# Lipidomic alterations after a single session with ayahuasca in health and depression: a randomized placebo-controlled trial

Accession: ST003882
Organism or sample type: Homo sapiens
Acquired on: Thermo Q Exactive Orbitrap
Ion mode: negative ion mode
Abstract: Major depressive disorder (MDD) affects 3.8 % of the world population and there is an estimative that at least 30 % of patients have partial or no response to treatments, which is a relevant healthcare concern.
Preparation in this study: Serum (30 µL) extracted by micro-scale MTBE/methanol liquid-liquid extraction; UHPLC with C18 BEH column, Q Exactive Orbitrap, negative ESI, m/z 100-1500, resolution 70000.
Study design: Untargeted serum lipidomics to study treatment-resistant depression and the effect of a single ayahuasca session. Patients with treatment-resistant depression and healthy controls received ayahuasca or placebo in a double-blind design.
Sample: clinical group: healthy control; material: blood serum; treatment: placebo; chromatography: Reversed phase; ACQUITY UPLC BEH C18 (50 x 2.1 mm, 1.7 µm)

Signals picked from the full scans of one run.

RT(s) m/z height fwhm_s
298 146.9721 1.4e5 27
298 125.9000 1.0e5 11
298 624.2356 8.2e4 3
299 217.0906 8.8e4 7
299 209.0044 1.2e5 88
299 453.2893 9.2e4 19
299 616.3264 7.2e4 16
299 343.1762 7.2e4 20
300 373.1868 1.1e5 40
301 412.9504 9.2e4 43
302 463.0125 2.1e5 149
302 216.9890 1.2e5 12
302 230.0281 8.8e4 32
302 219.9992 7.2e4 7
303 299.1498 8.7e4 73
303 303.2329 7.9e4 17
304 215.1653 7.2e4 30
305 286.9508 7.2e4 30
305 217.0172 1.2e5 6
306 141.0113 2.8e5 8
306 173.0454 7.9e4 11
306 194.9400 7.1e4 7
307 146.9599 1.3e5 19
307 552.3310 8.8e4 10
307 141.0921 8.4e4 90
308 578.3462 1.2e5 8
308 125.0432 8.9e4 106
308 141.0627 1.1e5 22
309 217.0904 1.1e5 13
309 271.2282 9.6e4 58
309 490.8733 8.8e4 16
309 329.1607 8.8e4 44
309 221.9993 8.1e4 31
310 131.0615 7.9e4 12
310 428.9150 7.7e4 30
311 602.3466 3.4e5 8
311 141.0112 2.7e5 21
311 140.9735 1.1e5 10
311 139.0230 7.7e4 5
311 681.2965 1.4e5 4
312 243.1602 9.1e4 128
312 541.3235 9.1e4 21
312 255.1239 7.6e4 50
312 142.9098 7.2e4 7
313 365.2464 4.0e5 5
313 367.2436 1.2e5 5
313 378.9850 1.1e5 17
313 125.9000 1.1e5 6
313 127.9965 9.2e4 22
313 698.2866 8.3e4 5
313 379.0035 7.1e4 6
313 140.9719 1.3e5 20
313 375.2754 1.1e5 6
313 671.2677 9.5e4 5
313 356.9771 8.9e4 21
313 169.0170 8.3e4 94
313 331.1764 8.0e4 70
314 465.2799 9.1e4 5
314 316.9250 7.7e4 6
315 465.2733 1.4e5 7
315 146.9715 1.3e5 7
315 175.0975 9.3e4 54
315 113.0609 9.0e4 47
315 295.2643 8.7e4 13
315 285.2074 7.9e4 15
315 253.1445 7.7e4 10
315 472.9170 7.5e4 12
315 219.9992 7.2e4 21
316 111.0201 9.7e4 14
316 205.1597 7.5e4 6
317 257.1031 9.2e4 63
317 249.1500 7.9e4 3
318 155.1077 9.4e4 186
318 123.0564 8.3e4 32
319 219.9776 2.0e5 32
319 274.9622 8.6e4 80
319 223.7984 7.6e4 7
321 413.2205 7.9e4 18
322 391.3156 7.6e4 8
322 299.1500 7.2e4 14
322 299.1864 7.1e4 4
324 378.9850 9.8e4 14
324 127.9965 7.2e4 7
325 329.1606 1.2e5 13
325 178.0955 1.2e5 3
325 185.0279 7.7e4 10
325 280.2364 1.2e5 35
326 618.2985 4.7e5 5
326 158.9754 4.6e5 9
326 280.9741 3.5e5 13
326 217.0140 3.1e5 167
326 513.3023 2.9e5 4
326 591.2802 2.5e5 6
326 538.9985 2.3e5 79
326 389.0886 1.8e5 5
326 252.9788 1.8e5 17
326 337.2362 1.8e5 42
326 510.3290 1.7e5 5
326 216.9188 1.5e5 22
326 140.9720 1.5e5 17
326 318.0365 1.4e5 29
326 282.9712 1.4e5 13
326 216.9889 1.4e5 20
326 431.0298 1.3e5 5
326 227.1290 9.9e4 33
326 283.1916 9.9e4 24
326 457.9982 9.7e4 38
326 285.2710 9.5e4 28
326 222.9767 9.3e4 7
326 183.0047 8.9e4 110
326 452.0725 8.7e4 8
326 345.1555 8.3e4 68
326 327.2541 8.3e4 17
326 189.0074 8.0e4 33
326 343.1763 7.8e4 24
326 361.1869 7.8e4 29
327 392.2657 1.9e5 5
327 531.2844 1.5e5 5
327 265.1481 1.5e5 7
327 389.4999 1.3e5 5
327 381.3375 1.2e5 47
327 453.2894 1.2e5 12
327 372.2754 1.2e5 4
327 126.9871 1.1e5 7
327 173.0456 1.1e5 12
327 139.0231 1.1e5 18
327 369.3012 1.1e5 36
327 145.0870 9.1e4 74
327 300.2626 8.5e4 69
327 425.0535 8.5e4 6
327 100.9336 8.3e4 8
327 231.0874 7.9e4 24
327 430.9903 7.8e4 4
327 389.0773 7.6e4 7
327 136.0165 7.4e4 4
327 534.8210 7.4e4 9
327 216.9851 7.2e4 11
327 132.8679 3.0e5 256
327 141.0114 2.7e5 10
327 400.9981 2.3e5 10
327 496.3129 2.1e5 6
327 186.1136 1.3e5 8
327 547.3112 1.2e5 13
327 183.0330 1.0e5 19
327 378.0582 1.0e5 9
327 387.2027 9.5e4 32
327 253.1444 7.3e4 18
328 250.9815 4.8e5 176
328 115.9208 3.5e5 9
328 467.2863 2.2e5 69
328 471.2810 2.2e5 11
328 445.2581 1.5e5 6
328 389.4916 1.4e5 4
328 154.0145 1.2e5 11
328 442.9798 1.1e5 19
328 213.0157 9.4e4 9
328 237.9506 8.6e4 88
328 255.9606 8.4e4 47
328 139.0070 7.7e4 10
328 157.9942 7.5e4 28
329 217.0899 1.3e5 4
329 275.0264 1.1e5 69
329 319.0337 1.0e5 11
329 428.9152 7.2e4 7
330 159.1026 1.3e5 25
330 117.0558 7.9e4 43
330 218.9633 7.2e4 22
330 270.2523 1.1e5 5
330 142.9098 7.9e4 58
330 572.8049 7.6e4 18
332 141.0613 1.4e5 53
332 217.0876 1.4e5 69
332 217.1081 9.2e4 26
333 131.0714 1.3e5 64
333 241.1808 9.4e4 30
333 223.7983 8.8e4 11
333 229.1443 8.7e4 23
333 217.0170 1.4e5 26
333 259.1552 9.1e4 16
334 141.0114 2.6e5 17
334 146.9598 1.2e5 11
334 364.9280 7.3e4 14
335 442.8666 9.2e4 26
335 234.9286 7.9e4 3
336 251.1482 8.2e4 40
338 125.9002 1.3e5 7
338 290.9058 9.4e4 15
339 469.8853 1.5e5 33
339 169.0170 8.1e4 6
339 167.0714 7.2e4 17
339 157.9942 8.8e4 21
339 407.2654 7.4e4 17
340 188.8976 2.3e5 119
340 406.9363 9.3e4 4
340 490.8733 8.9e4 28
340 418.9132 8.1e4 12
341 146.9718 1.4e5 61
341 190.8946 1.4e5 119
341 140.9722 1.3e5 9
341 465.2799 9.8e4 13
